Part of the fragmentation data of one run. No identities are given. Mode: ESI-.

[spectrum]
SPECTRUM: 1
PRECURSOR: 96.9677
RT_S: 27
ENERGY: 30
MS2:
96.9676 (19.68)  79.9554 (2.23)  78.9572 (100.00)

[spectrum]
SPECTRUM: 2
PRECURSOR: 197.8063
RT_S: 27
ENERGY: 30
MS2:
197.8064 (100.00)  169.9059 (10.90)  162.8373 (91.02)  160.8402 (34.40)  154.9039 (4.75)  153.8982 (31.45)  141.9107 (40.48)  123.9451 (2.20)  123.9001 (16.39)  122.8923 (17.24)
103.9184 (51.71)  87.9232 (2.83)  61.9866 (29.44)

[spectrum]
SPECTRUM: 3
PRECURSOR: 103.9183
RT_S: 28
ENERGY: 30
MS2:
103.9183 (100.00)  87.9234 (2.42)  75.0069 (5.09)  72.9913 (5.26)  59.0120 (2.04)

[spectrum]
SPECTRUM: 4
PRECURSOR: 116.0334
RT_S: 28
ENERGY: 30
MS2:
116.0335 (13.06)  99.9239 (21.94)  99.0070 (9.23)  98.0226 (2.80)  88.0387 (4.10)  74.0230 (5.05)  73.0277 (100.00)  72.0436 (4.65)  71.0484 (2.25)  59.0121 (4.75)

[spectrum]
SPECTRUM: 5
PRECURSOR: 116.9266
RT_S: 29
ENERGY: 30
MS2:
116.9266 (100.00)  100.9240 (1.75)  99.9239 (14.28)  99.0069 (6.68)  74.0309 (1.89)  74.0228 (2.63)  73.0277 (67.24)  59.0121 (3.53)

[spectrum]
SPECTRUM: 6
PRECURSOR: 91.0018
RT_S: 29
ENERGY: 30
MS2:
82.0895 (54.31)  79.9298 (59.44)  65.0126 (100.00)  62.9955 (90.89)

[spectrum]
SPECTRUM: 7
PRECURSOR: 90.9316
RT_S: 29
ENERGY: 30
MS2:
90.9317 (100.00)  69.3403 (1.82)  65.0127 (0.91)

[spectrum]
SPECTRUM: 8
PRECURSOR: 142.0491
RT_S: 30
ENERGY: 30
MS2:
142.0491 (100.00)  114.0546 (4.10)  104.1264 (3.96)  99.0430 (6.25)  85.0274 (5.79)  53.0672 (3.95)

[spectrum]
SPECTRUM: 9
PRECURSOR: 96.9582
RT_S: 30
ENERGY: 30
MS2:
96.9583 (67.19)  79.9555 (2.07)  78.9572 (100.00)

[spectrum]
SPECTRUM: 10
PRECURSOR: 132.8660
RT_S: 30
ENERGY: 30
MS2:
132.8660 (100.00)  115.9189 (2.56)  115.0021 (1.09)  107.0344 (22.24)  92.0236 (3.99)  71.0118 (1.07)

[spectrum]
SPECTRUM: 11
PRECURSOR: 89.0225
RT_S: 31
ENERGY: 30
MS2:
89.0225 (100.00)  87.0069 (1.32)  71.0120 (3.45)  60.9913 (26.76)  59.0118 (0.98)

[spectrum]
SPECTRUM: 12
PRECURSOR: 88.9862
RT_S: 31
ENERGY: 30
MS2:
88.9862 (57.31)  87.0071 (3.58)  80.1071 (2.56)  71.0119 (5.97)  60.9913 (100.00)  59.0118 (3.04)  55.0446 (2.18)

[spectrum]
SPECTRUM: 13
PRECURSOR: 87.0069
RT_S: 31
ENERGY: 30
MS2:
87.0069 (100.00)  72.8192 (1.87)  69.3959 (8.20)  64.7365 (1.91)  63.4545 (1.63)  59.0120 (3.09)  56.7439 (1.64)

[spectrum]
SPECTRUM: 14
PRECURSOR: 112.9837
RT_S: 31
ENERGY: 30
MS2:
112.9837 (4.77)  86.0229 (2.32)  85.0275 (13.96)  71.0120 (2.58)  69.0328 (19.34)  68.9939 (100.00)

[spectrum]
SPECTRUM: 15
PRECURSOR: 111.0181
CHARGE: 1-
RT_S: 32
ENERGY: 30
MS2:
111.0181 (100.00)  84.0437 (0.81)  68.9192 (1.60)  68.0123 (1.10)  67.0283 (1.00)  67.0171 (1.06)

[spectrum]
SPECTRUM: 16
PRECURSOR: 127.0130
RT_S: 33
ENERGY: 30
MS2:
127.0130 (100.00)  86.0229 (4.78)  84.0437 (14.25)  83.0482 (5.07)  83.0120 (4.33)  82.0279 (17.69)

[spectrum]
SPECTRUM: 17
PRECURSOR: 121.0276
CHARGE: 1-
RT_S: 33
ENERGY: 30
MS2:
121.0276 (100.00)  108.0199 (0.90)  94.0279 (18.71)  66.0330 (0.98)

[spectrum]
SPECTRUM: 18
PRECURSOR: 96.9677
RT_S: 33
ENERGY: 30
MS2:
96.9675 (18.24)  79.9556 (2.13)  78.9572 (100.00)

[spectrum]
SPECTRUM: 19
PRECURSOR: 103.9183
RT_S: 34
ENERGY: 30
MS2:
103.9183 (100.00)  87.9234 (3.41)  75.0069 (4.96)  72.9912 (4.98)  59.0120 (1.74)

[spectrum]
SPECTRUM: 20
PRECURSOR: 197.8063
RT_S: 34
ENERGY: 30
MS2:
197.8063 (100.00)  169.9059 (14.25)  162.8374 (88.28)  160.8403 (34.57)  154.9033 (7.60)  153.8981 (33.47)  141.9107 (54.49)  123.9001 (19.69)  122.8924 (20.53)  103.9184 (65.58)
61.9866 (37.82)

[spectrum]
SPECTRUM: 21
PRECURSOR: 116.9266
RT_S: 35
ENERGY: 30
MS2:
116.9266 (100.00)  99.9239 (14.39)  99.0068 (5.86)  74.0309 (2.11)  74.0227 (2.13)  73.0277 (58.45)  72.0071 (1.45)  71.0482 (2.01)  68.9279 (1.76)  59.0121 (3.17)

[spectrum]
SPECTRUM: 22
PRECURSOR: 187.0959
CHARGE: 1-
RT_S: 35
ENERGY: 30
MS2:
187.0959 (77.78)  169.0851 (5.43)  159.8914 (7.93)  159.8770 (61.04)  158.8913 (5.05)  157.8613 (13.66)  143.9369 (4.70)  143.8970 (5.25)  142.9258 (5.74)  141.8663 (100.00)
126.0987 (7.06)  125.8712 (19.30)  125.0953 (91.31)  123.9445 (5.61)  122.8923 (32.32)  116.9264 (10.20)  115.9188 (16.86)  99.9239 (28.37)  97.0639 (4.95)  87.9236 (9.13)
78.9571 (4.17)  61.9866 (25.93)

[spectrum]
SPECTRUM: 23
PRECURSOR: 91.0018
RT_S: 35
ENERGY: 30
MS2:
65.0125 (55.87)  62.9955 (100.00)  60.9915 (50.24)

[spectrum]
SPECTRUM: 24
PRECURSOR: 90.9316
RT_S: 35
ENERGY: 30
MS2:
90.9316 (100.00)  74.0442 (0.53)  71.0314 (0.79)  65.0126 (2.16)  62.9954 (1.00)

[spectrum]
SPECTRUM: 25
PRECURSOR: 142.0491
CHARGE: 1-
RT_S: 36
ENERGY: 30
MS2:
142.0492 (100.00)  123.9004 (5.97)  114.0543 (6.70)  99.0434 (22.55)  84.9737 (3.98)

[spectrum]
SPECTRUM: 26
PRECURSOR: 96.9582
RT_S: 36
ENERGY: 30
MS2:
96.9582 (72.12)  78.9572 (100.00)

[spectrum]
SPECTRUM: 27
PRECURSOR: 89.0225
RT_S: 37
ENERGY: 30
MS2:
89.0225 (100.00)  87.0069 (1.29)  71.0121 (4.73)  60.9913 (24.66)  59.0120 (0.96)

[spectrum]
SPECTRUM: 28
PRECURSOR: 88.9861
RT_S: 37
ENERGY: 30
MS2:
88.9861 (57.79)  87.0068 (4.74)  71.0121 (10.51)  60.9913 (100.00)

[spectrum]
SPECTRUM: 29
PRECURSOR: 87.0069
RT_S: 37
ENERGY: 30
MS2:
87.0069 (100.00)  81.7790 (1.66)  69.3980 (4.66)  69.3947 (2.33)  59.0121 (2.88)  52.8803 (1.75)  52.6843 (1.58)  52.4840 (1.69)

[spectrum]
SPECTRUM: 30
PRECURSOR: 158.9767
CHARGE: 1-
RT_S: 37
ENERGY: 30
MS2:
158.9767 (5.94)  131.9827 (11.43)  130.9817 (100.00)  114.9868 (3.93)  103.9876 (3.15)  102.9868 (31.25)  97.0640 (2.42)  86.9919 (4.20)

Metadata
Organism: Homo sapiens
Study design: Human colorectal cancer RKO cells stably expressing negative control or SIRT3-targeting shRNA were compared by untargeted metabolomics. Cells were treated with nicotinamide and deprived of pyruvate for 72 h to study how SIRT3 affects cell metabolism.
Material: colorectal cancer cells
Strain: RKO
Time: 72 h pyruvate deprivation
Method: negative mode, HSS T3 reversed phase
Treatment: nicotinamide 10 mM for 6 h, then pyruvate deprivation
Genotype: SIRT3 knockdown (shSIRT3)
Dataset: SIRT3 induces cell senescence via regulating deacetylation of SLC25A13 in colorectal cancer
